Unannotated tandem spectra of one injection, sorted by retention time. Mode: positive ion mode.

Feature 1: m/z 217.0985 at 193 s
strong (>30%): 144.080 217.102
medium (5-30%): 95.052 108.076 130.070 145.064 147.106 153.023 155.059 155.102 158.115 163.106 170.124 171.077 176.043 198.119 198.956 199.087

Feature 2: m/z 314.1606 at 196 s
strong (>30%): 314.164
medium (5-30%): 150.061 166.089 200.090 239.070 294.072 294.096 312.109 312.135 312.170
weak (<5%): 126.094 137.069 149.061 152.069 162.064 199.142 294.134 310.093

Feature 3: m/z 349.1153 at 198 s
strong (>30%): 116.074 127.039 136.064 170.082 179.035 189.075 207.032 223.102 249.038 253.079 258.135 267.046 295.082 331.100 331.135 342.922 347.124 347.173

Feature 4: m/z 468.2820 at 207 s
strong (>30%): 272.161 369.217 468.284
medium (5-30%): 115.089 124.081 127.035 136.068 169.134 192.104 197.129 285.129 294.183 370.218 399.164 403.180 465.183 466.173 466.201

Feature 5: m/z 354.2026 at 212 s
strong (>30%): 354.203
medium (5-30%): 235.111 237.126 308.194 336.144 336.188 338.150 352.149
weak (<5%): 76.037 127.037 136.074 175.088 195.068 263.108 264.120 310.165 318.191 334.151

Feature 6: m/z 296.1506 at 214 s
strong (>30%): 296.150
medium (5-30%): 133.056 150.053 151.065 182.066 182.085 236.128 249.085 265.132 294.156
weak (<5%): 127.045 183.078 250.120 252.149 258.132 277.160 278.159 294.093

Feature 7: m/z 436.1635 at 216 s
strong (>30%): 274.109
medium (5-30%): 120.080 126.057 127.037 275.118 421.084 434.197 436.159
weak (<5%): 130.048 131.046 153.077 161.074 172.086 296.142 341.124 344.124 378.192 416.150

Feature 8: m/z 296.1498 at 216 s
strong (>30%): 296.149
medium (5-30%): 86.098 114.066 136.078 137.050 153.077 163.070 191.067 202.049 236.133 249.095 258.133 267.082 276.145 278.107 286.843 294.099 294.148

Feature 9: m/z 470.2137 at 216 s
strong (>30%): 110.070 166.090 197.132 369.217 386.180 453.208 467.243 468.197 468.275
medium (5-30%): 127.035 169.095 169.132 320.124 359.121 434.158 452.149 454.179 461.231

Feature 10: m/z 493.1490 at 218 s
strong (>30%): 136.061 192.064 358.096 493.153
medium (5-30%): 127.041 177.029 180.047 182.087 198.059 210.058 359.102 475.244 476.142 477.214 490.240 490.277 491.165 491.210

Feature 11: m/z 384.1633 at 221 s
strong (>30%): 167.045 187.094 191.082 222.075 223.145 251.102 255.113 259.112 335.180 339.195 340.168 347.162 365.114 365.164 367.141 368.679 382.170 382.214

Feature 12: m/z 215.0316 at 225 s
strong (>30%): 197.071 215.035
medium (5-30%): 108.042 110.061 150.054 154.121 160.046 167.039 168.142 170.121 172.071 174.998 177.960 188.037 197.009 198.075 199.090

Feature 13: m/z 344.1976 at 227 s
strong (>30%): 344.196
medium (5-30%): 85.028 121.066 139.028 148.080 200.145 201.135 208.105 212.115 239.085 283.147 295.072 324.151 328.154 331.919 342.094 342.150 342.192

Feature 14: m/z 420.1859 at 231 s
strong (>30%): 170.115 212.130 258.136 418.149 420.186
medium (5-30%): 127.039 142.125 145.052 169.070 177.078 213.137 216.127 250.147 259.139 301.185 372.768 402.185 418.213

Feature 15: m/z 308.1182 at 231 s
strong (>30%): 262.105 263.105 291.097
medium (5-30%): 118.067 128.033 134.062 145.054 148.078 167.025 215.081 217.104 232.149 236.123 237.087 264.106 267.122 288.176 306.166

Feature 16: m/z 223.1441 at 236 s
strong (>30%): 223.144
medium (5-30%): 108.076 145.048 176.014
weak (<5%): 109.065 120.081 121.099 134.063 136.063 163.091 164.067 176.105 177.144 178.141 181.083 181.992 194.121 209.881

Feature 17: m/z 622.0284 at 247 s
strong (>30%): 622.028
medium (5-30%): 540.012
weak (<5%): 127.041 200.107 243.939 267.941 287.947 290.927 331.954 351.962 393.972 413.983 455.987 475.986 558.026 614.638 619.245 619.305

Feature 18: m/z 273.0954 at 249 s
strong (>30%): 273.095
medium (5-30%): 97.133 128.077 130.082 131.050 132.064 164.030 188.074 199.058 202.058 210.116 211.007 226.081 227.057 241.008 242.127 265.057 271.136

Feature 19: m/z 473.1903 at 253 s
strong (>30%): 248.090
medium (5-30%): 180.102 184.075 194.074 209.086 216.123 249.089 253.118 309.113 330.129 351.184 365.153 397.086 436.204 449.211 470.231 471.140 471.181

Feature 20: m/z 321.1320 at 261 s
strong (>30%): 321.134
medium (5-30%): 84.044 111.051 146.059 155.079 170.099 183.032 194.101 195.068 197.053 204.107 210.087 236.086 256.141 263.100 278.143 301.050 319.128

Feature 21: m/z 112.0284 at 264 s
strong (>30%): 112.029
medium (5-30%): 81.007 84.019 88.023 90.007 93.020 99.021 102.029 103.039
weak (<5%): 97.031

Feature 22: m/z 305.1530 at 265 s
strong (>30%): 85.029 109.034 130.094 144.067 145.055 152.037 170.089 172.095 181.066 188.129 198.090 218.097 226.085 232.123 258.109 260.145 271.065 305.151

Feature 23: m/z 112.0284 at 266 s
strong (>30%): 112.027
medium (5-30%): 93.020 97.012 99.023 101.140

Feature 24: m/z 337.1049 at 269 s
strong (>30%): 337.107
medium (5-30%): 85.026 110.981 142.048 146.062 151.122 161.072 180.101 199.108 200.105 214.118 219.099 222.110 231.059 236.133 264.943 318.191 326.656

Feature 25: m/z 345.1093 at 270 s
strong (>30%): 309.091 327.097 343.128 345.113
medium (5-30%): 107.050 162.062 162.090 163.075 181.064 190.093 226.091 235.085 255.074 263.085 291.074 297.118 299.105 328.123

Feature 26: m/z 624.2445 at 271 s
strong (>30%): 622.028 624.244
medium (5-30%): 208.060 238.072 274.092 540.005 540.201 570.208 588.226 606.233 607.235
weak (<5%): 130.050 177.036 243.044 245.061 256.082 275.093 589.233

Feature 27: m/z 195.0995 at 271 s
strong (>30%): 135.043 195.102
medium (5-30%): 106.061 123.091 123.116 134.056 136.043 137.097 138.064 141.057 151.103 153.085 160.030 167.086 178.078 183.079 183.228 186.966

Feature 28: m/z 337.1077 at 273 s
strong (>30%): 337.106
medium (5-30%): 149.018 163.089 182.089 201.085 208.100 223.015 247.186 253.096 264.118 273.051 277.111 291.138 292.157 304.147 317.210 319.129 335.175

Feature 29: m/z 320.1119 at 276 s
strong (>30%): 320.112
medium (5-30%): 76.040 112.029 138.035 141.054 144.085 178.071 181.051 182.053 186.000 228.983 229.129 245.168 274.064 279.081 284.027 287.125 318.119

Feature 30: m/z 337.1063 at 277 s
strong (>30%): 337.106
medium (5-30%): 121.069 126.090 127.150 131.007 139.049 166.049 173.079 194.113 207.101 212.132 217.053 233.095 251.108 307.139 310.158 319.294 335.157

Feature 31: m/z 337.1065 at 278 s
strong (>30%): 337.102
medium (5-30%): 109.044 123.046 146.063 166.089 208.133 216.048 224.111 235.109 237.155 246.103 257.045 258.115 267.171 294.105 300.165 319.145 335.217

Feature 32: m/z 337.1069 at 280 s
strong (>30%): 163.127 192.101 337.107
medium (5-30%): 104.109 164.008 168.993 182.109 193.134 209.014 217.142 241.060 245.134 245.167 252.043 264.103 300.078 318.088 335.150

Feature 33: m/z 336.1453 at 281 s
strong (>30%): 336.145
medium (5-30%): 161.137 174.107 192.062 208.117 221.052 243.134 251.048 258.114 262.071 285.060 289.085 294.134 299.099 317.207 318.137 334.132 334.207

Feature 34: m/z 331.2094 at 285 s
strong (>30%): 331.212
medium (5-30%): 81.073 109.102 149.058 159.097 184.090 194.096 211.131 235.085 256.114 258.047 258.102 267.037 297.219 301.100 329.111 329.193 329.252

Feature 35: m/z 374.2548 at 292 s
strong (>30%): 374.254
medium (5-30%): 143.055 144.077 149.137 167.029 175.096 179.095 182.092 185.117 233.140 244.121 297.171 348.380 352.357 372.171
weak (<5%): 213.116 223.823 225.132

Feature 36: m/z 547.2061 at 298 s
strong (>30%): 182.097 228.104 256.098
medium (5-30%): 165.071 180.082 210.094 229.107 257.101 274.109
weak (<5%): 166.081 167.076 177.039 181.085 183.101 211.098 238.084 275.116 316.164

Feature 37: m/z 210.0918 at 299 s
strong (>30%): 210.094
medium (5-30%): 105.045 115.055 132.019 141.071 145.975 164.077 165.074 167.079 168.063 178.104 181.090 182.097 183.101

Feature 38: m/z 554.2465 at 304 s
strong (>30%): 536.233 554.246
medium (5-30%): 482.184 486.538 500.216 518.228 519.228 524.233 537.236
weak (<5%): 123.060 205.983 401.229 403.969 490.077 520.244 531.879 545.812 551.210

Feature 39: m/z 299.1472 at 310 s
strong (>30%): 299.147
medium (5-30%): 81.071 118.066 126.080 176.039 183.106 193.025 199.994 210.099 214.111 218.004 231.101 266.216 278.124 282.105 283.120 287.342 295.083

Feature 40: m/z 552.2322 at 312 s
strong (>30%): 552.231
medium (5-30%): 148.003 224.062 478.264 479.264 500.242 514.285 516.214 518.253 526.238 532.290 533.199 534.225 536.267 549.320
weak (<5%): 496.241 515.221 550.234

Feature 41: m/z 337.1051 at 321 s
strong (>30%): 337.110
medium (5-30%): 86.095 99.033 102.027 130.041 136.109 145.062 189.068 191.108 192.075 219.213 233.060 243.151 247.006 267.180 276.054 295.696 335.169

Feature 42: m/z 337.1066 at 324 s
strong (>30%): 337.103
medium (5-30%): 81.036 105.055 132.094 134.073 167.088 182.997 187.023 187.115 196.026 198.130 203.082 233.154 240.047 265.932 278.770 301.122 335.209

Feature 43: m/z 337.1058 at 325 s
strong (>30%): 337.106
medium (5-30%): 167.023 169.021 176.075 177.089 204.074 215.027 247.046 249.065 266.000 273.933 276.115 300.019 301.009 302.137 313.120 334.089 335.222

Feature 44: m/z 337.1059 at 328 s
strong (>30%): 337.106
medium (5-30%): 101.063 107.069 134.063 138.056 148.114 166.128 176.108 176.159 207.954 220.104 221.123 244.962 247.180 269.159 293.186 321.187 335.202

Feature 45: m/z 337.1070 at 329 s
strong (>30%): 337.103
medium (5-30%): 143.021 146.119 149.017 165.130 181.062 187.081 209.074 215.148 234.107 237.112 240.094 293.194 299.186 321.156 321.186 329.142 335.185

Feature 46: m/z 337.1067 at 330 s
strong (>30%): 337.107
medium (5-30%): 81.070 116.067 134.100 161.131 171.077 183.103 206.072 240.081 250.125 258.134 263.003 268.130 272.135 275.188 299.234 321.176 335.228

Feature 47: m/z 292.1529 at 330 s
strong (>30%): 292.153
medium (5-30%): 190.932 245.065 247.150 251.066 262.156 265.159
weak (<5%): 93.053 159.119 168.867 179.078 183.102 188.160 213.985 239.058 246.125 266.146 275.145

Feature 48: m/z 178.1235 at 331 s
strong (>30%): 178.125
medium (5-30%): 110.047 112.070 119.076 122.056 130.999 132.008 133.065 134.064 137.013 149.012 150.005 150.126 150.991 160.106 162.090 167.024 171.938

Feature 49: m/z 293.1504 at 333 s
strong (>30%): 134.059 162.054 247.147
medium (5-30%): 94.059 112.115 132.945 138.022 163.088 184.101 191.080 205.124 219.153 232.127 248.148 271.160 274.100 275.138 275.196

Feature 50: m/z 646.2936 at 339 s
strong (>30%): 554.246 555.247
medium (5-30%): 500.204 518.225 536.237 556.241 572.259
weak (<5%): 129.103 337.099 501.220 519.236 537.234 557.241 558.245 573.266

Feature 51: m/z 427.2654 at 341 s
strong (>30%): 427.268
medium (5-30%): 93.069 109.038 136.112 145.098 183.116 185.135 243.135 254.203 255.210 256.223 353.254 371.258 389.269 390.267 407.264 412.348 425.250

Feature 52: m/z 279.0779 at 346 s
strong (>30%): 205.074 233.074 251.081
medium (5-30%): 93.068 130.089 176.023 177.011 190.082 221.137 223.043 234.076 234.115 237.100 252.085 260.219 261.028 274.042 277.217

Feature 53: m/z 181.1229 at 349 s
strong (>30%): 181.123
medium (5-30%): 107.079 127.042 162.089
weak (<5%): 91.051 121.064 123.081 135.119 136.122 137.057 138.096 143.965 155.029 159.964 163.092 167.059 168.169 169.078

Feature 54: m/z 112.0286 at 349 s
strong (>30%): 112.028
medium (5-30%): 93.020 97.024 99.023 110.007

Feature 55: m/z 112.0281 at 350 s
strong (>30%): 93.020 112.028
medium (5-30%): 84.006 86.975 88.018 90.017 98.008 99.020 100.030 106.017
weak (<5%): 100.947

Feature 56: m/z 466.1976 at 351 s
strong (>30%): 466.198
medium (5-30%): 127.039 201.165 212.093 225.104 255.213 262.129 285.114 290.137 304.119 305.123 338.656 355.261 406.171 407.182 438.196 445.389 447.322

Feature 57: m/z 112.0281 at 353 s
strong (>30%): 93.021 99.020 112.028
medium (5-30%): 84.015 93.039 97.010 98.007 98.026 100.992 106.033

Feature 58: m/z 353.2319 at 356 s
strong (>30%): 353.231
medium (5-30%): 335.199 351.215
weak (<5%): 122.106 123.116 174.121 205.115 217.110 235.124 242.195 277.048 289.157 289.203 307.158 313.788 345.745 347.179 351.170

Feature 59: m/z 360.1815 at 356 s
strong (>30%): 103.042 119.087 140.068 156.084 165.082 167.074 170.096 192.988 214.088 254.155 258.154 270.146 282.150 283.151 300.160 314.182 318.155 324.174

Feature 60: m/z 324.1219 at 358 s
strong (>30%): 324.123
medium (5-30%): 89.058 163.910 178.168 191.124 208.143 218.129 227.145 258.302 260.016 265.118 269.046 278.038 285.283 288.205 305.156 322.050 322.244

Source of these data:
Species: Mus musculus
Mass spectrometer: maXis
Preparation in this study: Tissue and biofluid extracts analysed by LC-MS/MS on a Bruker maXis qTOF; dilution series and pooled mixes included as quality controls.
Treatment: poly I:C, no Streptococcus
Material: liver
Project: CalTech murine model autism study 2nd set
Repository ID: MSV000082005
